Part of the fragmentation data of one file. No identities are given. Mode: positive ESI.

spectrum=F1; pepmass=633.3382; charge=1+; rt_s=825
mass_to_charge:633.3463; ab:2269
mass_to_charge:633.3423; ab:8125
mass_to_charge:633.3383; ab:10000
mass_to_charge:633.3343; ab:2142
mass_to_charge:633.3303; ab:2428
mass_to_charge:537.3228; ab:1238
mass_to_charge:460.2959; ab:1460
mass_to_charge:417.9480; ab:1270
mass_to_charge:369.2576; ab:1206
mass_to_charge:272.1983; ab:1777
mass_to_charge:243.1203; ab:651
mass_to_charge:171.0662; ab:1635
mass_to_charge:125.9408; ab:714
mass_to_charge:123.0930; ab:793
//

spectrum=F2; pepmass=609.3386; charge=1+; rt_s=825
mass_to_charge:609.3427; ab:10000
mass_to_charge:607.4288; ab:142
mass_to_charge:607.3470; ab:190
mass_to_charge:543.1260; ab:201
mass_to_charge:495.2316; ab:201
//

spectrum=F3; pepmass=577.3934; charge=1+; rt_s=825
mass_to_charge:577.3995; ab:10000
mass_to_charge:577.3919; ab:9902
mass_to_charge:575.4342; ab:2078
mass_to_charge:575.2220; ab:1907
mass_to_charge:559.3765; ab:1002
mass_to_charge:514.4969; ab:1125
mass_to_charge:439.2506; ab:244
mass_to_charge:393.0975; ab:1174
mass_to_charge:373.2402; ab:1296
mass_to_charge:233.1905; ab:1980
mass_to_charge:121.0658; ab:1687
mass_to_charge:103.9846; ab:2396
//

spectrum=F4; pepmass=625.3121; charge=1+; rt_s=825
mass_to_charge:625.3185; ab:3601
mass_to_charge:625.3146; ab:10000
mass_to_charge:625.3107; ab:3806
mass_to_charge:625.3067; ab:2939
mass_to_charge:623.3167; ab:566
mass_to_charge:623.1667; ab:1525
mass_to_charge:622.4372; ab:1211
mass_to_charge:542.3272; ab:1179
mass_to_charge:499.3017; ab:1399
mass_to_charge:456.3242; ab:629
mass_to_charge:297.2438; ab:739
mass_to_charge:247.1756; ab:1431
mass_to_charge:214.1600; ab:1038
mass_to_charge:117.0928; ab:1132
//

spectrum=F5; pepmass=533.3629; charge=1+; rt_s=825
mass_to_charge:533.3704; ab:10000
mass_to_charge:533.3667; ab:6919
mass_to_charge:514.3105; ab:357
mass_to_charge:142.9416; ab:850
mass_to_charge:133.0323; ab:135
//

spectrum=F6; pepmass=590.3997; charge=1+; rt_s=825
mass_to_charge:590.4053; ab:2194
mass_to_charge:590.3976; ab:10000
mass_to_charge:590.3937; ab:1810
mass_to_charge:588.6365; ab:1279
mass_to_charge:588.4180; ab:1426
mass_to_charge:585.6421; ab:1992
mass_to_charge:573.3436; ab:1005
mass_to_charge:401.3112; ab:1554
mass_to_charge:371.3559; ab:1407
mass_to_charge:326.9647; ab:1847
mass_to_charge:235.2462; ab:1937
mass_to_charge:191.1337; ab:1005
mass_to_charge:141.0791; ab:1298
mass_to_charge:99.1167; ab:1591
//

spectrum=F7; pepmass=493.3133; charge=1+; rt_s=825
mass_to_charge:493.3204; ab:4705
mass_to_charge:493.3169; ab:10000
mass_to_charge:493.3134; ab:4136
mass_to_charge:493.3099; ab:1747
mass_to_charge:491.3533; ab:505
mass_to_charge:155.0706; ab:695
mass_to_charge:155.0686; ab:421
mass_to_charge:142.0625; ab:884
mass_to_charge:141.0528; ab:674
mass_to_charge:127.0374; ab:1263
//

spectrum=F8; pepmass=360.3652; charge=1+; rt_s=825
mass_to_charge:360.3689; ab:1483
mass_to_charge:360.3659; ab:10000
mass_to_charge:360.3629; ab:9336
mass_to_charge:360.3599; ab:3191
mass_to_charge:268.3042; ab:832
//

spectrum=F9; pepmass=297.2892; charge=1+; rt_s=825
mass_to_charge:297.2901; ab:2971
mass_to_charge:170.1931; ab:7432
mass_to_charge:139.1506; ab:8783
mass_to_charge:126.1377; ab:10000
//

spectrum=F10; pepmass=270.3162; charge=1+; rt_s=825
mass_to_charge:270.3192; ab:10000
mass_to_charge:270.3166; ab:1704
mass_to_charge:186.2260; ab:118
mass_to_charge:186.2238; ab:119
//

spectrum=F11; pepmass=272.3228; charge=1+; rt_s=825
mass_to_charge:272.3261; ab:4725
mass_to_charge:272.3235; ab:10000
mass_to_charge:188.2348; ab:735
mass_to_charge:187.2301; ab:688
mass_to_charge:187.2280; ab:1814
mass_to_charge:187.2258; ab:819
mass_to_charge:186.2303; ab:670
mass_to_charge:186.2238; ab:1414
mass_to_charge:185.2117; ab:577
mass_to_charge:184.2087; ab:717
mass_to_charge:103.1307; ab:707
mass_to_charge:103.1275; ab:605
mass_to_charge:100.1135; ab:931
//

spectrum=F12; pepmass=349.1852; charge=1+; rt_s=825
mass_to_charge:349.1895; ab:3970
mass_to_charge:349.1866; ab:10000
mass_to_charge:349.1836; ab:3181
mass_to_charge:349.1806; ab:2169
mass_to_charge:333.1053; ab:596
mass_to_charge:154.9702; ab:215
mass_to_charge:140.9084; ab:395
//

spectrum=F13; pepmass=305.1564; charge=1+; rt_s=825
mass_to_charge:305.1586; ab:10000
mass_to_charge:262.9934; ab:440
//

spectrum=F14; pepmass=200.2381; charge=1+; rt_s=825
mass_to_charge:200.2408; ab:10000
mass_to_charge:200.2386; ab:6133
mass_to_charge:117.1493; ab:59
mass_to_charge:116.1457; ab:757
mass_to_charge:116.1440; ab:286
//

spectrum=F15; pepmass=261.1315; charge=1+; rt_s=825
mass_to_charge:261.1693; ab:876
mass_to_charge:261.1361; ab:6851
mass_to_charge:261.1336; ab:10000
mass_to_charge:261.1285; ab:1674
mass_to_charge:261.1259; ab:3054
mass_to_charge:261.1131; ab:903
mass_to_charge:260.1564; ab:784
//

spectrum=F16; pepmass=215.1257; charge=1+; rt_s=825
mass_to_charge:215.1301; ab:8188
mass_to_charge:215.1277; ab:10000
mass_to_charge:215.0930; ab:1777
//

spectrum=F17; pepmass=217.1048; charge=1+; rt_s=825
mass_to_charge:217.1094; ab:10000
mass_to_charge:217.1070; ab:7236
mass_to_charge:217.1047; ab:3809
//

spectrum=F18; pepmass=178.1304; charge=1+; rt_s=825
mass_to_charge:160.0912; ab:10000
mass_to_charge:150.1202; ab:4067
mass_to_charge:137.1094; ab:7476
mass_to_charge:135.0963; ab:8570
mass_to_charge:135.0926; ab:9120
mass_to_charge:109.0765; ab:8683
mass_to_charge:109.0649; ab:7916
//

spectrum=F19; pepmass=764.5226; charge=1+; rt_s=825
mass_to_charge:762.5437; ab:4072
mass_to_charge:761.8456; ab:4607
mass_to_charge:761.8413; ab:2676
mass_to_charge:761.8369; ab:2808
mass_to_charge:761.5055; ab:8872
mass_to_charge:761.1785; ab:10000
mass_to_charge:761.1741; ab:5039
mass_to_charge:760.8340; ab:4934
mass_to_charge:759.7404; ab:2644
//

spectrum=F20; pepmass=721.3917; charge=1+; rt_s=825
mass_to_charge:721.4009; ab:10000
mass_to_charge:721.3967; ab:1631
mass_to_charge:721.3925; ab:7593
mass_to_charge:721.3882; ab:1404
mass_to_charge:721.3840; ab:3223
mass_to_charge:719.4880; ab:1550
mass_to_charge:719.2167; ab:1310
mass_to_charge:702.8799; ab:1765
mass_to_charge:668.8349; ab:1323
mass_to_charge:421.9668; ab:1471
mass_to_charge:363.2575; ab:1350
mass_to_charge:301.2211; ab:1323
mass_to_charge:301.2184; ab:1377
mass_to_charge:103.0777; ab:1498
//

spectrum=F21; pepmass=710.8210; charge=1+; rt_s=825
mass_to_charge:710.8247; ab:8961
mass_to_charge:710.8205; ab:10000
mass_to_charge:709.1741; ab:5154
mass_to_charge:709.1447; ab:3206
mass_to_charge:446.8243; ab:3269
mass_to_charge:330.2418; ab:3710
mass_to_charge:269.2913; ab:2860
mass_to_charge:243.1795; ab:6380
mass_to_charge:231.1414; ab:3113
mass_to_charge:214.1577; ab:3018
mass_to_charge:175.1580; ab:2923
mass_to_charge:173.1581; ab:5409
mass_to_charge:117.0928; ab:4620
mass_to_charge:115.1125; ab:9871
//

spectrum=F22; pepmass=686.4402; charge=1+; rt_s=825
mass_to_charge:684.9389; ab:6743
mass_to_charge:684.4633; ab:7920
mass_to_charge:684.1326; ab:7808
mass_to_charge:684.1202; ab:10000
mass_to_charge:683.9301; ab:7305
mass_to_charge:672.9813; ab:8877
mass_to_charge:671.6906; ab:9492
mass_to_charge:463.3216; ab:7754
mass_to_charge:267.1820; ab:6685
mass_to_charge:173.1539; ab:7979
mass_to_charge:158.0940; ab:9717
mass_to_charge:113.1357; ab:8091
mass_to_charge:99.0821; ab:6855
mass_to_charge:97.1022; ab:7417
//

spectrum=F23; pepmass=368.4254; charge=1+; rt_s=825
mass_to_charge:368.4352; ab:1445
mass_to_charge:368.4321; ab:6538
mass_to_charge:368.4291; ab:8506
mass_to_charge:368.4261; ab:10000
mass_to_charge:368.4230; ab:2844
mass_to_charge:368.4200; ab:3413
//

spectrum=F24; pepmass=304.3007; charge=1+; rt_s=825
mass_to_charge:304.3035; ab:10000
mass_to_charge:213.2406; ab:193
mass_to_charge:212.2425; ab:262
mass_to_charge:212.2402; ab:379
mass_to_charge:212.2356; ab:241
//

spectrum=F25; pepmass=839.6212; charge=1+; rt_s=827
mass_to_charge:839.6306; ab:10000
mass_to_charge:839.6260; ab:3914
mass_to_charge:839.6169; ab:9937
mass_to_charge:839.6123; ab:9814
mass_to_charge:837.6719; ab:931
mass_to_charge:837.5896; ab:1211
mass_to_charge:771.5947; ab:341
mass_to_charge:770.6073; ab:745
mass_to_charge:769.5812; ab:652
mass_to_charge:704.6490; ab:776
mass_to_charge:633.5133; ab:1087
mass_to_charge:554.2604; ab:1677
mass_to_charge:347.2403; ab:1770
mass_to_charge:113.1323; ab:2019
//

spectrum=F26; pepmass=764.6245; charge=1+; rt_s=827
mass_to_charge:764.6310; ab:1379
mass_to_charge:764.6266; ab:10000
mass_to_charge:283.2666; ab:613
mass_to_charge:255.2402; ab:157
mass_to_charge:255.2377; ab:413
mass_to_charge:255.2326; ab:498
mass_to_charge:227.2085; ab:216
mass_to_charge:227.2062; ab:453
mass_to_charge:227.2038; ab:504
mass_to_charge:227.2014; ab:471
mass_to_charge:227.1990; ab:179
mass_to_charge:109.1029; ab:221
mass_to_charge:102.1285; ab:353
mass_to_charge:102.1269; ab:291
//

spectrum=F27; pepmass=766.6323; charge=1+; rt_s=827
mass_to_charge:766.6337; ab:2361
mass_to_charge:766.6249; ab:571
mass_to_charge:764.6266; ab:10000
mass_to_charge:283.2666; ab:772
mass_to_charge:255.2377; ab:305
mass_to_charge:228.2101; ab:286
mass_to_charge:228.2053; ab:569
mass_to_charge:227.2038; ab:2163
mass_to_charge:117.0945; ab:215
mass_to_charge:102.1301; ab:984
mass_to_charge:102.0918; ab:307
mass_to_charge:97.1038; ab:205
mass_to_charge:95.0869; ab:203
//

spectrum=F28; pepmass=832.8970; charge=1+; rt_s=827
mass_to_charge:832.9084; ab:4922
mass_to_charge:832.9038; ab:9883
mass_to_charge:831.2491; ab:5000
mass_to_charge:810.8775; ab:3818
mass_to_charge:608.8707; ab:4331
mass_to_charge:140.0935; ab:4802
mass_to_charge:133.0870; ab:4094
mass_to_charge:121.0658; ab:10000
mass_to_charge:115.1159; ab:4922
mass_to_charge:115.1142; ab:7363
mass_to_charge:115.1125; ab:5747
mass_to_charge:105.0720; ab:4568
mass_to_charge:105.0703; ab:4646
mass_to_charge:101.0979; ab:3740
//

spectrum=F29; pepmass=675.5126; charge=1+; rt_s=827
mass_to_charge:675.5172; ab:10000
mass_to_charge:673.5964; ab:173
mass_to_charge:673.5594; ab:562
mass_to_charge:673.5020; ab:1222
mass_to_charge:673.4938; ab:1545
mass_to_charge:656.5496; ab:584
mass_to_charge:614.5144; ab:346
mass_to_charge:410.3264; ab:605
mass_to_charge:409.3347; ab:335
mass_to_charge:177.1652; ab:735
mass_to_charge:111.1159; ab:108
mass_to_charge:109.1029; ab:844
mass_to_charge:95.0869; ab:605
//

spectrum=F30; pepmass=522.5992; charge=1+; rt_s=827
mass_to_charge:522.6078; ab:3442
mass_to_charge:522.6042; ab:9155
mass_to_charge:522.6006; ab:4373
mass_to_charge:522.5970; ab:10000
mass_to_charge:522.5934; ab:5190
//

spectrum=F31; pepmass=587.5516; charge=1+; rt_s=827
mass_to_charge:587.5519; ab:10000
mass_to_charge:539.4678; ab:1742
mass_to_charge:489.4182; ab:1899
mass_to_charge:293.2631; ab:1399
mass_to_charge:131.1652; ab:1451
mass_to_charge:130.1591; ab:1504
//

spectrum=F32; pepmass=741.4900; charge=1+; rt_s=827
mass_to_charge:741.5005; ab:6772
mass_to_charge:741.4962; ab:10000
mass_to_charge:741.4875; ab:2194
mass_to_charge:739.8447; ab:4854
mass_to_charge:739.8404; ab:2659
mass_to_charge:739.8361; ab:2046
mass_to_charge:739.3892; ab:2109
mass_to_charge:728.8606; ab:2300
mass_to_charge:666.4258; ab:1857
mass_to_charge:585.9290; ab:1709
mass_to_charge:518.3322; ab:2869
mass_to_charge:415.8249; ab:1814
mass_to_charge:147.1053; ab:1730
mass_to_charge:133.0870; ab:1877
//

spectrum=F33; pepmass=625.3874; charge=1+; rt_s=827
mass_to_charge:625.3936; ab:3696
mass_to_charge:625.3896; ab:10000
mass_to_charge:625.3818; ab:3965
mass_to_charge:623.4311; ab:1797
mass_to_charge:623.4193; ab:1390
mass_to_charge:622.6185; ab:441
mass_to_charge:509.2769; ab:373
mass_to_charge:492.3031; ab:1966
mass_to_charge:489.3412; ab:746
mass_to_charge:368.1865; ab:2068
mass_to_charge:123.9448; ab:2101
mass_to_charge:105.0720; ab:2677
mass_to_charge:105.0347; ab:1152
//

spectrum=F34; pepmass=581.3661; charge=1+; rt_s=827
mass_to_charge:581.3745; ab:1689
mass_to_charge:581.3706; ab:10000
mass_to_charge:581.3668; ab:3645
mass_to_charge:581.3630; ab:4841
mass_to_charge:579.4176; ab:558
mass_to_charge:579.3986; ab:1204
mass_to_charge:453.2003; ab:485
mass_to_charge:301.0648; ab:340
mass_to_charge:243.1277; ab:445
mass_to_charge:184.1122; ab:380
mass_to_charge:156.0797; ab:533
mass_to_charge:142.0606; ab:436
mass_to_charge:127.0374; ab:663
mass_to_charge:97.1022; ab:517
//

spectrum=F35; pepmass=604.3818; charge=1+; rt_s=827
mass_to_charge:604.3831; ab:7368
mass_to_charge:604.3753; ab:4390
mass_to_charge:531.2958; ab:3950
mass_to_charge:476.2409; ab:3291
mass_to_charge:475.2310; ab:4014
mass_to_charge:264.1684; ab:3323
mass_to_charge:263.1677; ab:8936
mass_to_charge:207.1010; ab:5049
mass_to_charge:178.1320; ab:3542
mass_to_charge:177.1295; ab:10000
mass_to_charge:163.0802; ab:3887
mass_to_charge:163.0762; ab:4827
mass_to_charge:123.0719; ab:2571
mass_to_charge:121.0676; ab:3418
//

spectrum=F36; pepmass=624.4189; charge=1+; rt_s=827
mass_to_charge:624.4258; ab:10000
mass_to_charge:624.4218; ab:3223
mass_to_charge:622.7762; ab:8579
mass_to_charge:617.1025; ab:3096
mass_to_charge:598.3301; ab:3389
mass_to_charge:489.4146; ab:3179
mass_to_charge:319.2245; ab:4143
mass_to_charge:313.3145; ab:3723
mass_to_charge:302.2258; ab:3933
mass_to_charge:289.1830; ab:3557
mass_to_charge:256.2738; ab:3389
mass_to_charge:214.1553; ab:4268
mass_to_charge:211.2491; ab:3137
mass_to_charge:117.0928; ab:2971
//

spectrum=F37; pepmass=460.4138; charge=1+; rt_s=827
mass_to_charge:460.4179; ab:2471
mass_to_charge:231.2087; ab:1703
mass_to_charge:230.2174; ab:3572
mass_to_charge:230.2150; ab:4641
mass_to_charge:230.2126; ab:10000
mass_to_charge:230.2102; ab:4958
mass_to_charge:198.1888; ab:2937
mass_to_charge:198.1866; ab:2688
mass_to_charge:156.1390; ab:3340
mass_to_charge:119.0883; ab:5659
mass_to_charge:119.0866; ab:4424
mass_to_charge:105.0720; ab:1453
mass_to_charge:100.0788; ab:2070
mass_to_charge:95.0869; ab:1570
//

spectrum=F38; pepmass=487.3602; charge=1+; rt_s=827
mass_to_charge:487.3647; ab:10000
mass_to_charge:487.3577; ab:3660
mass_to_charge:485.3399; ab:190
mass_to_charge:472.4825; ab:209
mass_to_charge:472.3313; ab:228
mass_to_charge:471.3290; ab:797
mass_to_charge:456.1959; ab:720
mass_to_charge:316.1741; ab:569
mass_to_charge:224.1509; ab:578
mass_to_charge:209.1208; ab:607
mass_to_charge:143.0682; ab:95
mass_to_charge:121.0658; ab:483
//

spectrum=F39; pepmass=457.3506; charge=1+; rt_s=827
mass_to_charge:457.3544; ab:10000
mass_to_charge:457.3510; ab:2411
mass_to_charge:457.3442; ab:3228
mass_to_charge:416.2891; ab:1277
mass_to_charge:399.2530; ab:1099
mass_to_charge:399.0856; ab:390
mass_to_charge:388.1752; ab:1631
mass_to_charge:329.1715; ab:2908
//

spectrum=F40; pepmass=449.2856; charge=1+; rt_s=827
mass_to_charge:449.2896; ab:10000
mass_to_charge:449.2862; ab:4258
mass_to_charge:337.1293; ab:847
mass_to_charge:337.1206; ab:924
mass_to_charge:335.1273; ab:748
mass_to_charge:211.1803; ab:1012
mass_to_charge:127.0409; ab:517
mass_to_charge:112.0457; ab:110
mass_to_charge:111.0443; ab:847
mass_to_charge:109.1062; ab:704
mass_to_charge:98.0341; ab:1045
//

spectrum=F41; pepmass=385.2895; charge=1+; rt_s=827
mass_to_charge:385.2882; ab:10000
mass_to_charge:380.6803; ab:569
mass_to_charge:327.2277; ab:2939
mass_to_charge:218.0324; ab:3034
//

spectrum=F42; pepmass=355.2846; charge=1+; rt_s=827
mass_to_charge:355.2872; ab:2554
mass_to_charge:355.2842; ab:10000
mass_to_charge:355.2812; ab:6606
mass_to_charge:320.2672; ab:547
mass_to_charge:310.2981; ab:475
mass_to_charge:253.2723; ab:201
mass_to_charge:253.2522; ab:1186
mass_to_charge:249.2544; ab:1368
mass_to_charge:128.0600; ab:1132
//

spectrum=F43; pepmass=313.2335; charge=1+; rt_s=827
mass_to_charge:313.2362; ab:10000
mass_to_charge:313.2334; ab:2228
mass_to_charge:271.0992; ab:524
mass_to_charge:257.1980; ab:676
mass_to_charge:214.1253; ab:948
mass_to_charge:162.1351; ab:686
mass_to_charge:127.1353; ab:686
//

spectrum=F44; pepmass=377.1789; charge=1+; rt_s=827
mass_to_charge:377.1828; ab:7817
mass_to_charge:377.1797; ab:10000
mass_to_charge:377.1766; ab:2245
mass_to_charge:375.1477; ab:764
mass_to_charge:375.1293; ab:779
mass_to_charge:308.9939; ab:183
mass_to_charge:295.0519; ab:1176
mass_to_charge:242.9873; ab:947
mass_to_charge:106.9512; ab:886
//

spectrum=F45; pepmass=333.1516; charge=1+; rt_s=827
mass_to_charge:333.1544; ab:10000
mass_to_charge:333.1515; ab:4294
mass_to_charge:266.9909; ab:1002
mass_to_charge:265.0656; ab:790
mass_to_charge:246.9843; ab:619
//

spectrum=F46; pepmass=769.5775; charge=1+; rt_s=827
mass_to_charge:769.5856; ab:1808
mass_to_charge:769.5812; ab:10000
//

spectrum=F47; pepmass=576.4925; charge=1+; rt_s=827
mass_to_charge:576.4999; ab:5454
mass_to_charge:531.5034; ab:4229
mass_to_charge:434.3626; ab:3789
mass_to_charge:418.3713; ab:10000
mass_to_charge:418.3648; ab:5308
mass_to_charge:418.3616; ab:7959
mass_to_charge:393.3263; ab:2683
mass_to_charge:389.3686; ab:4285
mass_to_charge:389.3655; ab:3936
mass_to_charge:389.3624; ab:5625
mass_to_charge:389.3592; ab:4053
mass_to_charge:388.3589; ab:3994
mass_to_charge:319.1878; ab:2856
mass_to_charge:234.1858; ab:2537
//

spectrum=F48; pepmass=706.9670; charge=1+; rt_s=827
mass_to_charge:705.3917; ab:4990
mass_to_charge:705.3875; ab:4744
mass_to_charge:705.3834; ab:10000
mass_to_charge:705.3792; ab:3933
mass_to_charge:704.9553; ab:3528
mass_to_charge:704.7162; ab:2927
mass_to_charge:690.4547; ab:4075
mass_to_charge:173.1581; ab:4692
mass_to_charge:133.0888; ab:3228
mass_to_charge:117.0945; ab:3420
mass_to_charge:117.0911; ab:4902
mass_to_charge:115.1142; ab:3967
mass_to_charge:101.0963; ab:3511
//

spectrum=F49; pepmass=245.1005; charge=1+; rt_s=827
mass_to_charge:245.1029; ab:10000
mass_to_charge:245.1004; ab:7695
mass_to_charge:172.9772; ab:748
//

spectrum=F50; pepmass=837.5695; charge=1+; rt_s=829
mass_to_charge:835.6241; ab:2566
mass_to_charge:835.4415; ab:2347
mass_to_charge:686.4493; ab:2783
mass_to_charge:202.1011; ab:2827
mass_to_charge:186.2238; ab:4131
mass_to_charge:174.0846; ab:3303
mass_to_charge:174.0826; ab:2305
mass_to_charge:173.0853; ab:2913
mass_to_charge:173.0832; ab:5781
mass_to_charge:173.0790; ab:10000
mass_to_charge:173.0208; ab:2610
mass_to_charge:158.9715; ab:3174
mass_to_charge:123.9395; ab:2651
mass_to_charge:109.1029; ab:3391
//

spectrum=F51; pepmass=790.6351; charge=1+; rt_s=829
mass_to_charge:790.6431; ab:10000
mass_to_charge:621.5543; ab:436
mass_to_charge:573.3853; ab:374
mass_to_charge:310.2841; ab:413
mass_to_charge:309.2801; ab:686
mass_to_charge:229.2043; ab:639
mass_to_charge:228.2077; ab:787
mass_to_charge:227.2038; ab:3008
mass_to_charge:137.1353; ab:694
mass_to_charge:128.1459; ab:499
mass_to_charge:128.1369; ab:522
mass_to_charge:121.1006; ab:701
mass_to_charge:115.1227; ab:405
mass_to_charge:95.0853; ab:405
//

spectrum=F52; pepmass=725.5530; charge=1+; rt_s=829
mass_to_charge:725.5537; ab:10000
mass_to_charge:723.6310; ab:98
mass_to_charge:723.5927; ab:164
mass_to_charge:688.6412; ab:113
mass_to_charge:686.4368; ab:338
mass_to_charge:685.4435; ab:232
mass_to_charge:654.5468; ab:91
mass_to_charge:556.4166; ab:143
mass_to_charge:197.1579; ab:55
mass_to_charge:177.9085; ab:51
mass_to_charge:171.1406; ab:106
mass_to_charge:102.0918; ab:106
//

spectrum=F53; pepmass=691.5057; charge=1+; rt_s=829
mass_to_charge:691.5139; ab:10000
mass_to_charge:689.5372; ab:953
mass_to_charge:689.4916; ab:1035
mass_to_charge:622.4490; ab:663
mass_to_charge:605.4869; ab:640
mass_to_charge:603.4472; ab:488
mass_to_charge:589.4764; ab:628
mass_to_charge:570.7999; ab:919
mass_to_charge:549.3752; ab:372
mass_to_charge:325.0730; ab:477
mass_to_charge:241.2341; ab:744
mass_to_charge:169.1947; ab:500
mass_to_charge:111.1193; ab:942
mass_to_charge:109.1045; ab:942
//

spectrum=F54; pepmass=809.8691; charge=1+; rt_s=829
mass_to_charge:809.8743; ab:6731
mass_to_charge:808.2112; ab:7500
mass_to_charge:808.0720; ab:4952
mass_to_charge:808.0674; ab:4279
mass_to_charge:807.8833; ab:10000
mass_to_charge:793.0088; ab:5962
mass_to_charge:790.1944; ab:4760
mass_to_charge:450.9827; ab:5481
mass_to_charge:305.2138; ab:4615
mass_to_charge:173.1539; ab:5144
mass_to_charge:115.1142; ab:4712
mass_to_charge:111.1193; ab:4663
mass_to_charge:103.0777; ab:5433
mass_to_charge:101.0963; ab:5144
//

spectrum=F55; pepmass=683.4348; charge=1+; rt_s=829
mass_to_charge:683.4426; ab:6841
mass_to_charge:683.4302; ab:10000
mass_to_charge:681.4734; ab:1639
mass_to_charge:681.4197; ab:5679
mass_to_charge:681.3620; ab:2959
mass_to_charge:639.4056; ab:840
mass_to_charge:639.2178; ab:920
mass_to_charge:625.3423; ab:1080
mass_to_charge:155.0647; ab:920
mass_to_charge:125.0592; ab:2000
//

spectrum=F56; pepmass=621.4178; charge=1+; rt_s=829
mass_to_charge:621.4243; ab:10000
mass_to_charge:621.4164; ab:7163
mass_to_charge:619.4405; ab:1113
mass_to_charge:604.4297; ab:765
mass_to_charge:603.4084; ab:753
mass_to_charge:530.3346; ab:904
mass_to_charge:467.2177; ab:846
mass_to_charge:411.1239; ab:846
mass_to_charge:279.1591; ab:927
mass_to_charge:259.2117; ab:695
mass_to_charge:177.1210; ab:846
mass_to_charge:147.0804; ab:985
mass_to_charge:135.0797; ab:1205
mass_to_charge:130.1609; ab:718
//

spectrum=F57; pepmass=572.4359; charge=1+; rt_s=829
mass_to_charge:572.4434; ab:6523
mass_to_charge:572.4396; ab:10000
mass_to_charge:572.4359; ab:4019
mass_to_charge:572.4321; ab:2356
mass_to_charge:556.4054; ab:2688
mass_to_charge:555.4143; ab:2206
mass_to_charge:555.4106; ab:1964
mass_to_charge:515.3467; ab:2537
mass_to_charge:421.2368; ab:2629
mass_to_charge:222.1444; ab:2206
mass_to_charge:177.1126; ab:2568
mass_to_charge:173.0811; ab:3052
mass_to_charge:133.0852; ab:1934
mass_to_charge:114.0924; ab:2054
//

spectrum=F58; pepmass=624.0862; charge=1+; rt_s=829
mass_to_charge:624.0902; ab:10000
mass_to_charge:624.0823; ab:1686
mass_to_charge:613.1128; ab:1759
mass_to_charge:611.3454; ab:2148
mass_to_charge:551.8893; ab:1759
mass_to_charge:380.2766; ab:1482
mass_to_charge:359.2598; ab:2371
mass_to_charge:351.2626; ab:1888
mass_to_charge:333.9076; ab:2314
mass_to_charge:309.8835; ab:1888
mass_to_charge:307.2353; ab:1981
mass_to_charge:285.2221; ab:1741
mass_to_charge:117.0911; ab:1759
mass_to_charge:97.1022; ab:2778
//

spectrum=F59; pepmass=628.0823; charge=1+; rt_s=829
mass_to_charge:628.0917; ab:9498
mass_to_charge:628.0878; ab:10000
mass_to_charge:628.0838; ab:7520
mass_to_charge:626.4572; ab:5628
mass_to_charge:626.4453; ab:3370
mass_to_charge:626.4413; ab:9412
mass_to_charge:626.4374; ab:5767
mass_to_charge:626.4294; ab:5516
mass_to_charge:625.9470; ab:6515
mass_to_charge:625.9431; ab:5820
mass_to_charge:613.3945; ab:4567
mass_to_charge:307.2104; ab:3287
mass_to_charge:248.1654; ab:3426
mass_to_charge:117.0945; ab:3453
//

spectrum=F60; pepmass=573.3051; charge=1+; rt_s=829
mass_to_charge:573.3134; ab:2556
mass_to_charge:573.3096; ab:10000
mass_to_charge:573.3058; ab:4673
mass_to_charge:573.3020; ab:6772
mass_to_charge:573.2982; ab:1963
mass_to_charge:421.2270; ab:883
mass_to_charge:273.1404; ab:685
mass_to_charge:185.0805; ab:1263
mass_to_charge:171.0642; ab:1035
mass_to_charge:155.0686; ab:944
mass_to_charge:127.0374; ab:1096
mass_to_charge:111.0443; ab:792
mass_to_charge:96.0199; ab:853
mass_to_charge:95.0499; ab:1050
//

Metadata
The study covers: Penicillium atramentosum, Vibrio cholerae O1 biovar El Tor
Instrument: timsTOF fleX
Preparation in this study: LC-TIMS-MS/MS and MALDI-TIMS-qTOF imaging on a timsTOF fleX; samples at 1 mg/mL in methanol.
Method: timsTOF fleX
Project: TIMSCONVERT Raw Data LC-TIMS-MS/MS MALDI-TIMS-qTOF-DD MAALDI-TIMS-qTOF-IMS
